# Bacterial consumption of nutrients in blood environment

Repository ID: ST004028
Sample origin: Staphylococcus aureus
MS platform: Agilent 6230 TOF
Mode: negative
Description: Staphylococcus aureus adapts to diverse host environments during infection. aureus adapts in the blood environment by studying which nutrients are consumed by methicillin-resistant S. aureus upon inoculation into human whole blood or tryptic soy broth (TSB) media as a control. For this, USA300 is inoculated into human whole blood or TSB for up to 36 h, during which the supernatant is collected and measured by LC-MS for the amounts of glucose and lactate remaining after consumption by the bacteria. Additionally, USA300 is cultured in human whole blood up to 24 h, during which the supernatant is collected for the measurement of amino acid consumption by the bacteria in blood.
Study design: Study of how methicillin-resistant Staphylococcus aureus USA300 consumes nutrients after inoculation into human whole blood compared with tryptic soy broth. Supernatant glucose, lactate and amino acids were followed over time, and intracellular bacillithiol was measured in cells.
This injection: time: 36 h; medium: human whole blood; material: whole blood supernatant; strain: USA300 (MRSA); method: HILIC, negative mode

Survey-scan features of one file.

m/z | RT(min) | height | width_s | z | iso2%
409.232 | 1.08 | 2.5e4 | 6 | - | -
145.046 | 1.08 | 2.2e4 | 8 | - | -
145.012 | 1.08 | 2.1e4 | 8 | - | -
383.221 | 1.10 | 3.3e4 | 4 | - | -
645.253 | 1.10 | 2.0e4 | 4 | - | -
244.906 | 1.10 | 1.6e4 | 6 | - | -
142.984 | 1.10 | 1.6e4 | 7 | - | -
985.042 | 1.10 | 1.1e4 | 4 | - | -
520.223 | 1.10 | 1.0e4 | 5 | - | -
199.011 | 1.12 | 1.9e4 | 7 | - | -
1109.036 | 1.12 | 1.9e4 | 4 | - | -
1027.055 | 1.12 | 9.4e3 | 4 | - | -
1047.060 | 1.12 | 8.9e3 | 4 | - | -
108.986 | 1.13 | 3.4e4 | 6 | - | -
646.256 | 1.13 | 3.0e4 | 6 | - | -
486.280 | 1.13 | 2.5e4 | 6 | - | -
250.976 | 1.13 | 1.5e4 | 7 | - | -
583.025 | 1.13 | 1.5e4 | 4 | - | -
432.985 | 1.13 | 1.5e4 | 4 | - | -
1003.050 | 1.13 | 1.1e4 | 4 | - | -
1045.060 | 1.13 | 1.0e4 | 4 | - | -
1009.060 | 1.13 | 9.8e3 | 4 | - | -
945.052 | 1.13 | 9.7e3 | 4 | - | -
999.055 | 1.13 | 9.6e3 | 4 | - | -
1007.060 | 1.13 | 9.5e3 | 4 | - | -
1085.065 | 1.13 | 9.4e3 | 4 | - | -
1039.055 | 1.13 | 8.1e3 | 4 | - | -
201.096 | 1.15 | 3.6e4 | 4 | - | -
252.060 | 1.15 | 3.0e4 | 5 | - | -
130.956 | 1.15 | 3.0e4 | 17 | - | -
139.014 | 1.15 | 2.9e4 | 7 | - | -
246.056 | 1.15 | 2.5e4 | 11 | - | -
213.012 | 1.15 | 2.0e4 | 12 | - | -
134.005 | 1.15 | 1.9e4 | 6 | - | -
108.901 | 1.15 | 1.7e4 | 6 | - | -
84.975 | 1.15 | 1.4e4 | 15 | - | -
158.988 | 1.15 | 1.2e4 | 15 | - | -
376.070 | 1.17 | 3.6e4 | 5 | - | -
136.862 | 1.17 | 3.5e4 | 5 | - | -
203.798 | 1.17 | 2.9e4 | 5 | - | -
